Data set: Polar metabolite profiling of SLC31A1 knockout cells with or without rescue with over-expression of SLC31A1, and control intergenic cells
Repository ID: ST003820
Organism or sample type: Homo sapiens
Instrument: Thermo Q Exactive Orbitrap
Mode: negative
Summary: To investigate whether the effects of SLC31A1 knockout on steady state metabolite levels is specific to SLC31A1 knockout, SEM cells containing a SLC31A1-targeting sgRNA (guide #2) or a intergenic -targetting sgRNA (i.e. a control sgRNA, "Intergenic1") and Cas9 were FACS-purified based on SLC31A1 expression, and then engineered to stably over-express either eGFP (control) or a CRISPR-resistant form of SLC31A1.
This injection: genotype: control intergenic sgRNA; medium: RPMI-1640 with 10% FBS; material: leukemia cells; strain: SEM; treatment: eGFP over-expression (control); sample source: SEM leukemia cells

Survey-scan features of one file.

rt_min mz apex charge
12.67 337.042 7.5e5 -
12.67 360.971 7.5e5 -
12.67 364.991 7.4e5 -
12.67 255.233 7.2e5 1
12.67 481.978 7.0e5 -
12.67 197.996 6.8e5 -
12.67 232.925 6.5e5 -
12.67 219.969 5.9e5 -
12.69 229.959 8.2e5 -
12.70 169.992 4.6e6 -
12.70 197.003 1.1e6 -
12.70 199.991 9.2e5 -
12.70 229.976 8.6e5 -
12.70 122.036 6.9e5 -
12.70 168.996 6.9e5 -
12.73 275.013 3.9e6 1
12.73 426.937 3.5e6 1
12.73 362.993 2.6e6 1
12.73 273.883 1.2e6 1
12.73 245.015 6.1e5 -
12.76 245.971 1.5e6 -
12.76 229.976 8.5e5 -
12.81 306.986 4.6e6 1
12.81 108.004 3.6e6 -
12.81 168.013 2.5e6 -
12.81 494.891 2.1e6 1
12.81 151.994 1.8e6 -
12.81 282.994 1.7e6 -
12.81 136.994 1.4e6 -
12.81 137.036 1.3e6 -
12.81 229.976 1.1e6 -
12.81 135.030 1.1e6 -
12.81 136.040 1.1e6 -
12.81 229.959 1.1e6 -
12.81 198.986 9.7e5 -
12.81 288.950 9.4e5 -
12.81 122.991 6.9e5 -
12.81 294.994 6.3e5 -
12.81 257.982 6.0e5 1
12.83 458.903 1.3e6 1
